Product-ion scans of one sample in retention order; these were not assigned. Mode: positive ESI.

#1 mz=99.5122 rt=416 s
76.9320 | 8; 78.9972 | 48; 83.9869 | 10; 85.0004 | 9; 88.0047 | 100
89.0025 | 14; 92.9992 | 7; 97.0090 | 75; 97.9681 | 3; 98.0042 | 38

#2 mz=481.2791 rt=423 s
79.0553 | 9; 80.9477 | 6; 97.0639 | 6; 123.0792 | 6; 139.0418 | 6
147.1209 | 6; 197.0140 | 7; 209.0935 | 6; 209.1206 | 7; 228.0002 | 8
251.1187 | 6; 267.0553 | 8; 302.2246 | 9; 313.1216 | 6; 351.1871 | 9
399.2066 | 6; 415.8589 | 7; 474.1799 | 6; 479.2682 | 10; 479.3132 | 8
479.3662 | 6; 481.2815 | 100

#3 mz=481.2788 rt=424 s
79.0559 | 9; 84.0912 | 8; 99.0435 | 7; 101.0616 | 8; 126.0912 | 8
138.9095 | 8; 169.0008 | 12; 191.9751 | 9; 201.1236 | 8; 231.2070 | 9
239.1487 | 8; 266.1072 | 9; 325.6508 | 9; 343.2980 | 7; 367.1407 | 7
413.8982 | 7; 423.2146 | 15; 429.3735 | 7; 432.1772 | 8; 479.2670 | 50
479.3361 | 20; 481.2809 | 100

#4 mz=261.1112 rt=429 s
81.0693 | 10; 84.9615 | 7; 121.0993 | 9; 133.9713 | 9; 142.9606 | 6
152.9779 | 9; 156.9872 | 19; 191.9169 | 6; 207.0965 | 5; 213.0238 | 6
215.8913 | 9; 218.0750 | 12; 228.8909 | 5; 237.8984 | 9; 241.1612 | 12
243.8843 | 11; 249.8960 | 5; 261.1137 | 100

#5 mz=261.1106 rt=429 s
95.0865 | 9; 105.0385 | 7; 118.9627 | 8; 119.0811 | 10; 119.9544 | 8
137.0711 | 10; 143.0645 | 9; 177.9419 | 6; 189.0096 | 13; 194.0142 | 8
202.8745 | 10; 211.8856 | 11; 213.0368 | 9; 218.1327 | 8; 218.8849 | 8
222.8597 | 6; 230.8761 | 6; 238.8839 | 9; 243.9251 | 6; 256.8895 | 6
259.0384 | 6; 261.1113 | 100

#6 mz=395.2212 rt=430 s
115.9649 | 15; 116.9720 | 17; 140.9842 | 27; 145.0100 | 13; 156.9791 | 17
158.9923 | 19; 171.0321 | 16; 173.0075 | 30; 174.9895 | 47; 177.0051 | 16
185.0097 | 17; 190.9989 | 21; 195.0684 | 17; 203.0207 | 25; 311.1509 | 17
313.1685 | 29; 331.1776 | 51; 333.1765 | 16; 349.1901 | 100; 351.1936 | 14
367.2013 | 97; 369.1953 | 38

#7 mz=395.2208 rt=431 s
116.9712 | 59; 131.0020 | 23; 132.9968 | 19; 133.9711 | 18; 143.0002 | 27
145.0171 | 22; 155.0095 | 18; 171.0345 | 28; 173.0133 | 34; 174.9910 | 23
177.0071 | 19; 179.0057 | 18; 189.0070 | 30; 199.0039 | 18; 313.1685 | 35
331.1776 | 67; 333.1770 | 23; 349.1917 | 78; 351.1786 | 23; 352.1893 | 20
367.1978 | 100; 369.1979 | 48

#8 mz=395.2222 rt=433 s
114.9667 | 11; 116.9842 | 10; 140.9879 | 11; 155.0166 | 13; 158.9753 | 12
158.9969 | 18; 170.9946 | 13; 173.0177 | 11; 174.9896 | 31; 176.9859 | 17
189.0081 | 15; 209.0828 | 14; 245.0772 | 11; 283.1191 | 12; 313.1669 | 19
325.1539 | 11; 331.1780 | 32; 333.1761 | 17; 349.1895 | 29; 351.1770 | 23
367.2005 | 100; 369.2000 | 11

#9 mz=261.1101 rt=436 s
115.9435 | 10; 115.9644 | 19; 116.0651 | 9; 119.9575 | 16; 123.0376 | 20
136.0493 | 10; 148.9617 | 21; 151.9771 | 14; 193.9921 | 9; 194.0174 | 16
196.8604 | 14; 196.9141 | 19; 198.8819 | 20; 210.8809 | 10; 217.8768 | 18
218.9604 | 20; 221.9071 | 11; 228.8999 | 14; 231.9056 | 11; 251.8633 | 11
251.9146 | 19; 261.1125 | 100

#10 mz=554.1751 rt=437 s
117.9602 | 26; 191.0021 | 40; 199.0315 | 23; 207.0358 | 54; 223.0641 | 71
225.0430 | 99; 237.1767 | 19; 246.9341 | 19; 267.9949 | 27; 268.9809 | 52
281.0522 | 28; 285.0164 | 37; 338.0843 | 19; 355.0704 | 100; 356.0617 | 33
359.0276 | 24; 371.1070 | 63; 373.0911 | 20; 471.9954 | 22; 528.3495 | 19
529.8328 | 21; 551.3160 | 54

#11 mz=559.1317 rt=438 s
85.0981 | 13; 95.0480 | 11; 107.0573 | 12; 121.1070 | 13; 133.0888 | 11
143.9694 | 10; 147.0808 | 10; 167.0858 | 9; 209.0225 | 13; 225.0399 | 10
225.0629 | 9; 241.0076 | 10; 242.9486 | 9; 285.0121 | 13; 285.1345 | 13
302.0619 | 9; 316.0033 | 10; 337.1153 | 11; 341.1798 | 10; 357.0741 | 19
557.3856 | 27; 559.1310 | 100

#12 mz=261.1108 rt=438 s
101.9491 | 4; 135.1174 | 9; 157.0206 | 12; 174.0987 | 14; 183.0499 | 10
186.8656 | 12; 192.9867 | 11; 209.1227 | 15; 210.1638 | 10; 212.8793 | 6
216.8929 | 6; 218.9998 | 10; 233.8966 | 16; 238.9215 | 13; 238.9456 | 17
239.1404 | 15; 240.0005 | 7; 243.8737 | 9; 254.8934 | 11; 257.8604 | 9
258.8314 | 5; 261.1096 | 100

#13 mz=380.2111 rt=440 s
128.9842 | 24; 131.0005 | 40; 132.9958 | 21; 140.9866 | 24; 143.0007 | 46
156.9731 | 17; 170.9937 | 28; 174.9915 | 33; 185.0107 | 47; 187.0059 | 25
189.0059 | 100; 191.0036 | 22; 198.9995 | 22; 199.0271 | 35; 203.0214 | 52
205.0208 | 28; 227.0616 | 29; 241.0725 | 31; 337.1684 | 42; 339.1866 | 100
357.1958 | 67; 358.1872 | 17

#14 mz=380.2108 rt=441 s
112.9905 | 26; 124.9681 | 22; 130.9997 | 53; 140.9870 | 43; 153.0221 | 22
156.9582 | 25; 157.0105 | 28; 170.9926 | 28; 174.9886 | 35; 181.0511 | 24
184.9852 | 28; 185.0089 | 35; 189.0066 | 87; 198.9998 | 30; 199.0288 | 26
203.0231 | 30; 217.0380 | 28; 337.1631 | 26; 339.1837 | 56; 341.1822 | 22
357.1967 | 100; 359.1936 | 36

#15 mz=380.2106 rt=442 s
131.0004 | 29; 132.9962 | 18; 142.9989 | 19; 157.0176 | 18; 174.9904 | 32
185.0108 | 37; 186.9960 | 17; 189.0045 | 30; 195.0701 | 17; 199.0280 | 40
203.0240 | 34; 217.0417 | 21; 223.1019 | 16; 227.0574 | 19; 231.0554 | 15
237.1136 | 20; 241.0725 | 23; 243.0708 | 20; 337.1673 | 42; 339.1826 | 58
341.1705 | 19; 357.2004 | 100

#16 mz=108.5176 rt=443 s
79.9960 | 39; 83.9963 | 52; 85.0082 | 31; 87.0074 | 32; 88.0046 | 61
97.0104 | 74; 98.0046 | 100; 98.9618 | 36; 104.0178 | 42; 106.0150 | 38

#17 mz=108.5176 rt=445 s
78.9969 | 17; 81.9347 | 29; 88.0040 | 69; 89.0006 | 28; 96.0111 | 22
97.0088 | 57; 98.0004 | 23; 98.0141 | 51; 100.0157 | 28; 106.0167 | 100

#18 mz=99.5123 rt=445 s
75.9257 | 5; 78.9987 | 16; 88.0029 | 27; 88.0936 | 2; 89.0032 | 14
97.0101 | 100; 98.0049 | 12

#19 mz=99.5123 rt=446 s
78.9985 | 9; 82.9852 | 7; 88.0042 | 33; 88.0654 | 2; 88.9999 | 8
97.0099 | 100; 98.0055 | 34

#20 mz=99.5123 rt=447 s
76.9333 | 6; 78.9977 | 3; 83.9972 | 9; 88.0032 | 76; 89.0017 | 18
93.0037 | 10; 97.0098 | 100; 98.0072 | 24

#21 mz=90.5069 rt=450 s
88.0044 | 100; 88.5045 | 53; 89.0018 | 23

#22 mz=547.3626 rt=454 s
93.0733 | 5; 147.1101 | 6; 196.0019 | 7; 203.1760 | 6; 209.0673 | 7
211.2037 | 7; 241.1097 | 6; 281.9142 | 8; 323.1872 | 6; 325.7854 | 5
337.1158 | 6; 347.1208 | 6; 419.2681 | 6; 453.9758 | 7; 457.7473 | 5
480.9791 | 6; 492.1968 | 6; 534.4157 | 7; 539.4952 | 6; 545.3766 | 13
545.4664 | 5; 547.3687 | 100

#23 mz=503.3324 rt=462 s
79.0523 | 9; 81.0701 | 8; 116.0813 | 9; 117.9565 | 11; 121.0661 | 9
152.0442 | 11; 158.9766 | 8; 175.1109 | 10; 181.0116 | 9; 181.1270 | 8
185.0430 | 8; 191.0005 | 8; 197.1362 | 12; 209.0825 | 8; 209.1120 | 8
284.8231 | 8; 338.1057 | 8; 365.1277 | 10; 459.3286 | 11; 461.3322 | 10
483.9507 | 9; 503.3355 | 100

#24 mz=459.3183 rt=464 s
99.0437 | 5; 101.1088 | 6; 123.0410 | 5; 123.1185 | 5; 125.0868 | 4
135.9697 | 9; 138.0628 | 4; 161.1266 | 7; 162.0133 | 4; 170.1063 | 10
185.1376 | 4; 210.0988 | 5; 222.8850 | 5; 225.0361 | 10; 253.1030 | 5
333.1707 | 5; 428.7557 | 8; 439.8359 | 5; 444.1460 | 7; 456.3907 | 5
457.3639 | 7; 459.3179 | 100

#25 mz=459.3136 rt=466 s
75.9339 | 5; 91.9011 | 7; 113.0574 | 6; 124.9883 | 9; 129.0716 | 7
141.0658 | 6; 168.9807 | 5; 171.1112 | 7; 181.1239 | 7; 183.0628 | 6
198.9132 | 7; 219.1002 | 6; 221.8811 | 6; 225.1866 | 6; 275.2633 | 8
276.1388 | 7; 303.1908 | 6; 344.0603 | 7; 413.3512 | 8; 457.2058 | 6
457.2942 | 7; 459.3113 | 100

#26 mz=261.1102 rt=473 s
90.9682 | 4; 91.9670 | 12; 101.9469 | 7; 104.9792 | 6; 116.9718 | 12
126.9657 | 7; 148.9514 | 9; 158.9585 | 11; 176.8592 | 10; 184.9762 | 8
190.8664 | 8; 192.8713 | 20; 213.9385 | 12; 220.8625 | 18; 225.0437 | 12
233.8975 | 9; 235.8919 | 9; 239.0045 | 11; 239.9936 | 10; 261.1082 | 100

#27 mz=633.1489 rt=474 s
81.0711 | 7; 191.0005 | 8; 207.0358 | 7; 214.0790 | 7; 224.0669 | 8
225.0529 | 10; 226.0410 | 11; 227.0455 | 20; 268.9982 | 11; 283.0497 | 8
285.0050 | 13; 287.0058 | 8; 337.1017 | 8; 355.0739 | 8; 357.0643 | 13
358.0741 | 9; 359.0651 | 10; 361.0265 | 7; 372.1065 | 12; 373.0962 | 20
431.0930 | 11; 633.1508 | 100

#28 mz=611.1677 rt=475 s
150.0487 | 12; 167.0609 | 10; 207.0301 | 26; 223.0667 | 31; 224.0658 | 26
225.0444 | 35; 248.9887 | 14; 250.9660 | 11; 267.0015 | 42; 268.9853 | 12
271.1576 | 10; 285.0101 | 30; 286.0116 | 12; 299.0634 | 27; 355.0719 | 100
356.0742 | 13; 357.0692 | 20; 371.1011 | 60; 373.0761 | 11; 429.1067 | 11
430.0901 | 10; 609.3611 | 34

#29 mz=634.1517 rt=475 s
125.0971 | 10; 172.8234 | 11; 174.8593 | 10; 191.0006 | 10; 205.1889 | 14
225.0616 | 12; 231.7659 | 10; 235.0070 | 11; 265.1409 | 10; 285.0008 | 11
286.0324 | 10; 288.0056 | 10; 303.2849 | 13; 337.1026 | 10; 356.0732 | 13
365.7180 | 17; 369.2229 | 10; 372.1059 | 11; 414.3148 | 11; 588.3517 | 11
632.4587 | 17; 634.1516 | 100

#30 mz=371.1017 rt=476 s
101.0614 | 14; 103.0570 | 13; 119.0508 | 15; 129.0715 | 13; 177.1668 | 18
208.0322 | 14; 215.1870 | 13; 222.9435 | 14; 230.9863 | 18; 256.8682 | 16
260.1663 | 15; 266.9677 | 17; 267.0029 | 24; 268.9959 | 17; 331.3063 | 100
332.3103 | 17; 338.2626 | 15; 355.0710 | 36; 356.0635 | 18; 366.8625 | 15
369.2932 | 23; 369.3250 | 14

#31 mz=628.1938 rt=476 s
99.0403 | 18; 149.0443 | 24; 191.0023 | 19; 207.0322 | 37; 210.9915 | 18
223.0609 | 35; 225.0430 | 73; 226.0519 | 28; 237.1046 | 18; 265.0196 | 31
266.9969 | 34; 268.9973 | 17; 281.0548 | 28; 285.0173 | 40; 299.0646 | 45
355.0723 | 96; 356.0719 | 26; 359.0320 | 22; 371.1020 | 100; 372.0992 | 62
429.0896 | 56; 445.1186 | 26

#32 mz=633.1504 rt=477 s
85.0600 | 8; 135.9698 | 8; 145.1008 | 8; 167.0351 | 8; 192.0083 | 8
198.9516 | 8; 216.9825 | 7; 222.9877 | 7; 223.0619 | 8; 224.0662 | 8
244.1601 | 9; 281.0552 | 8; 283.0310 | 10; 314.1247 | 7; 337.1103 | 11
339.1766 | 10; 357.0518 | 9; 373.1083 | 16; 375.7244 | 10; 503.7937 | 8
631.4601 | 15; 633.1476 | 100

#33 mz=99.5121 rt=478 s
79.9985 | 9; 84.9464 | 5; 88.0044 | 19; 89.0025 | 8; 93.0021 | 7
97.0098 | 100; 98.0038 | 27

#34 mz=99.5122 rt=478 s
76.9338 | 15; 78.9988 | 21; 80.9309 | 10; 88.0038 | 70; 89.0039 | 9
97.0093 | 100; 98.0083 | 8

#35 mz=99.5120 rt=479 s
78.9974 | 8; 88.0043 | 51; 88.9988 | 3; 91.0714 | 6; 93.0023 | 14
97.0091 | 100; 98.0083 | 30

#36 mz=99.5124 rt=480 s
75.9331 | 8; 88.0052 | 52; 89.0038 | 8; 93.0038 | 11; 97.0090 | 100
98.0067 | 13

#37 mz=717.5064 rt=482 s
81.0311 | 35; 87.0398 | 16; 89.0610 | 20; 99.0818 | 46; 101.0959 | 30
115.0762 | 14; 117.0929 | 68; 157.1049 | 100; 158.1250 | 21; 175.1374 | 29
186.1243 | 86; 215.1533 | 24; 233.1532 | 15; 233.1804 | 50; 244.1693 | 34
331.2062 | 20; 389.2492 | 14; 447.2841 | 29; 448.2838 | 18; 505.3372 | 51
506.3459 | 18; 563.3823 | 21

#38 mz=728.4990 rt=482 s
81.0294 | 4; 98.1011 | 3; 129.1026 | 3; 175.1371 | 7; 177.0940 | 3
186.1243 | 8; 213.0446 | 4; 215.1459 | 10; 226.1871 | 4; 233.1727 | 6
244.1598 | 7; 267.0056 | 3; 331.6739 | 4; 366.1405 | 4; 445.2891 | 3
447.2946 | 7; 561.3582 | 4; 677.4484 | 4; 693.5054 | 4; 724.4598 | 6
725.4335 | 3; 728.4947 | 100

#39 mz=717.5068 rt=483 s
81.0306 | 31; 87.0447 | 20; 99.0408 | 18; 101.0954 | 20; 116.0791 | 13
117.0922 | 100; 157.1053 | 43; 175.1353 | 55; 177.1198 | 15; 186.1225 | 50
233.1748 | 16; 243.2171 | 16; 389.2523 | 54; 390.2538 | 19; 447.2929 | 36
505.3375 | 62; 506.3400 | 15; 563.3666 | 17; 564.3865 | 17; 621.4094 | 24
622.4261 | 17; 679.4756 | 17

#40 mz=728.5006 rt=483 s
81.0307 | 6; 97.0651 | 5; 117.0927 | 3; 157.1210 | 5; 177.1160 | 4
196.0426 | 4; 206.1407 | 4; 279.0768 | 3; 302.2052 | 3; 357.2280 | 3
445.2772 | 6; 495.3379 | 3; 505.3300 | 4; 506.3497 | 4; 562.4455 | 3
564.3846 | 5; 605.3927 | 3; 679.8698 | 6; 721.1339 | 5; 724.9865 | 5
726.4810 | 6; 728.4965 | 100

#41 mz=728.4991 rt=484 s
81.0276 | 2; 94.0793 | 2; 115.0761 | 3; 118.0726 | 2; 149.0915 | 2
171.1162 | 2; 177.1426 | 2; 194.0762 | 2; 215.1449 | 3; 235.1619 | 2
273.1866 | 2; 315.1849 | 2; 385.1316 | 2; 389.2485 | 5; 525.4149 | 3
563.3715 | 3; 579.1340 | 2; 621.4276 | 2; 639.7413 | 2; 679.4369 | 2
725.5331 | 2; 728.4982 | 100

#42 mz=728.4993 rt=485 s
79.0641 | 2; 89.0580 | 1; 107.0823 | 2; 108.0852 | 2; 117.0720 | 2
117.0927 | 2; 175.1329 | 4; 197.1159 | 2; 215.1453 | 2; 219.1764 | 2
274.2000 | 2; 284.8265 | 1; 345.1834 | 1; 365.1411 | 2; 425.1414 | 2
447.3011 | 2; 505.3399 | 1; 563.3682 | 2; 621.4220 | 2; 679.4673 | 3
724.9604 | 2; 728.4977 | 100

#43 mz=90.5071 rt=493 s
78.9990 | 100; 87.9987 | 76

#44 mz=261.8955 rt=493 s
105.0349 | 48; 115.9624 | 34; 116.9648 | 100; 117.0581 | 84; 119.0832 | 22
135.0041 | 58; 167.0706 | 52; 182.1124 | 55; 189.1196 | 39; 191.9935 | 34
203.8640 | 50; 217.1237 | 45; 220.1796 | 28; 228.8925 | 41; 229.8911 | 53
233.9029 | 39; 243.8591 | 69; 243.8880 | 53; 252.9132 | 44; 255.9598 | 41

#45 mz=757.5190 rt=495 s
93.0673 | 2; 101.0986 | 2; 117.0908 | 3; 157.1043 | 2; 158.1250 | 2
186.1228 | 4; 197.1134 | 2; 203.0184 | 2; 244.1673 | 3; 270.7086 | 2
273.1827 | 3; 329.1961 | 2; 389.2567 | 2; 447.2911 | 2; 471.0493 | 2
505.3302 | 3; 563.3786 | 4; 621.4329 | 2; 622.4509 | 2; 670.2636 | 2
679.4542 | 4; 757.5179 | 100

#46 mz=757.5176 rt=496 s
81.0331 | 2; 86.0973 | 1; 101.0941 | 1; 117.0897 | 1; 121.0644 | 1
176.1364 | 1; 186.1271 | 3; 189.9735 | 1; 216.1554 | 2; 233.1567 | 1
235.1627 | 2; 244.1703 | 2; 291.2146 | 1; 505.3336 | 1; 505.3559 | 2
563.3694 | 2; 587.3276 | 1; 621.4104 | 2; 633.1707 | 1; 690.9701 | 1
753.0541 | 1; 757.5186 | 100

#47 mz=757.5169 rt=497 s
81.0329 | 2; 99.0802 | 1; 101.0952 | 1; 117.0896 | 2; 157.1112 | 1
157.1205 | 2; 175.1361 | 2; 175.1540 | 1; 186.1258 | 3; 206.1374 | 2
236.9298 | 1; 244.2326 | 1; 263.0489 | 1; 302.2124 | 1; 371.2462 | 1
447.2981 | 2; 505.3338 | 1; 563.3762 | 2; 621.4160 | 2; 679.4505 | 1
735.8962 | 1; 757.5189 | 100

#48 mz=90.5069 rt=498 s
78.9958 | 28; 81.3698 | 100; 88.0056 | 100; 88.5062 | 86

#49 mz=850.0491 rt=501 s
161.0531 | 15; 183.9584 | 10; 185.0058 | 9; 212.9178 | 14; 214.9261 | 12
227.9247 | 12; 245.9330 | 15; 246.9331 | 15; 299.9310 | 11; 311.1543 | 15
337.1032 | 12; 338.1086 | 11; 451.9649 | 12; 533.3751 | 9; 543.9550 | 9
622.4513 | 8; 666.8368 | 9; 807.8492 | 8; 807.9153 | 10; 807.9987 | 100
809.0182 | 15; 809.9926 | 15

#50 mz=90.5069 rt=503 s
88.0031 | 79; 89.0003 | 78; 90.5105 | 100

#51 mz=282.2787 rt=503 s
97.1030 | 18; 115.9624 | 13; 116.9713 | 18; 121.1042 | 13; 177.1629 | 16
179.1797 | 13; 187.0936 | 16; 192.8697 | 13; 196.8815 | 13; 204.8665 | 17
210.8855 | 14; 215.8909 | 15; 217.8780 | 22; 220.8747 | 38; 233.8988 | 33
243.8456 | 13; 243.8842 | 24; 246.9099 | 25; 251.9120 | 55; 261.8977 | 100
277.9110 | 16; 279.9072 | 26

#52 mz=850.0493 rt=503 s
194.0047 | 8; 212.9136 | 9; 215.9774 | 8; 227.9302 | 11; 228.9097 | 13
235.1308 | 7; 244.1718 | 7; 248.9234 | 7; 250.9168 | 7; 281.2081 | 6
299.9264 | 10; 337.1073 | 10; 381.1929 | 9; 426.2286 | 7; 431.9561 | 7
451.3390 | 6; 464.7108 | 6; 563.9742 | 14; 675.9902 | 7; 807.9997 | 100
809.0065 | 14; 850.0426 | 15

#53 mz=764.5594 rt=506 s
87.0432 | 60; 99.0803 | 26; 101.0973 | 24; 108.0849 | 100; 115.0740 | 26
117.0922 | 37; 137.1089 | 42; 157.1270 | 10; 166.1282 | 21; 175.1348 | 74
193.1413 | 8; 204.1557 | 18; 231.1634 | 12; 233.1785 | 42; 234.1845 | 15
251.1869 | 11; 291.2171 | 12; 349.2535 | 11; 367.2614 | 18; 425.3094 | 13
426.3169 | 13; 483.3499 | 8

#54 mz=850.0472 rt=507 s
81.0293 | 5; 99.0792 | 9; 121.0999 | 6; 151.0033 | 5; 162.9608 | 6
173.9919 | 6; 225.0482 | 5; 227.9242 | 5; 228.9108 | 6; 241.9413 | 5
246.9262 | 10; 247.9324 | 8; 261.0209 | 7; 357.9476 | 5; 451.9621 | 8
523.9011 | 7; 581.9814 | 6; 675.9879 | 11; 693.9922 | 7; 807.9998 | 100
809.0018 | 14; 850.0496 | 11

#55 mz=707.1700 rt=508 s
146.9384 | 7; 207.0368 | 22; 223.0641 | 10; 223.1369 | 8; 225.0452 | 21
227.0408 | 10; 268.9731 | 9; 297.0875 | 12; 298.0867 | 7; 299.0842 | 8
301.0685 | 7; 325.9902 | 8; 355.0655 | 8; 357.0684 | 21; 360.0306 | 9
361.0361 | 8; 365.1290 | 16; 371.0986 | 14; 372.1075 | 13; 373.0911 | 10
704.6201 | 10; 707.1701 | 100

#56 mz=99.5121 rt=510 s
86.9410 | 5; 88.0049 | 48; 88.9985 | 6; 97.0095 | 100; 98.0090 | 28

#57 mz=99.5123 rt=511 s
79.9966 | 10; 86.9441 | 11; 88.0037 | 100; 89.0005 | 10; 97.0102 | 89
98.0060 | 21

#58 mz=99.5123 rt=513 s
75.9401 | 5; 78.9968 | 6; 79.9969 | 8; 83.0478 | 8; 83.9975 | 12
85.9491 | 6; 88.0046 | 100; 89.0003 | 14; 92.9473 | 7; 97.0096 | 89
98.0060 | 38

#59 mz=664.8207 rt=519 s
87.0432 | 23; 99.0794 | 15; 108.0861 | 13; 115.0771 | 22; 117.0913 | 100
123.1152 | 6; 149.0466 | 8; 157.1191 | 11; 166.1280 | 11; 173.1192 | 7
175.1105 | 6; 175.1346 | 28; 185.1350 | 6; 188.0808 | 7; 208.9081 | 8
233.1752 | 26; 281.1792 | 6; 309.2296 | 10; 483.3189 | 6; 493.3834 | 7
661.4526 | 6; 662.5679 | 6

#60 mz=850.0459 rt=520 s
108.0862 | 4; 175.9884 | 6; 212.9142 | 5; 215.1527 | 5; 225.0503 | 4
225.9333 | 6; 230.9264 | 5; 245.9356 | 13; 247.9316 | 7; 270.9167 | 8
311.2986 | 5; 319.9287 | 4; 397.8487 | 4; 431.9260 | 5; 451.9521 | 5
543.9687 | 8; 563.9658 | 11; 675.9771 | 9; 695.9167 | 4; 808.0034 | 100
809.0156 | 14; 850.0545 | 7

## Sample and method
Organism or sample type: Homo sapiens
Acquired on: maXis
Study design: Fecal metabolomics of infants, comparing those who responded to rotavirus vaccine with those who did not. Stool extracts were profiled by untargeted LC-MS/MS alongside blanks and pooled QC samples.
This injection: clinical group: rotavirus vaccine responder; treatment: antibiotic use: <6 months; material: stool; cesarean delivery: No; extract: 90% ethanol
Study: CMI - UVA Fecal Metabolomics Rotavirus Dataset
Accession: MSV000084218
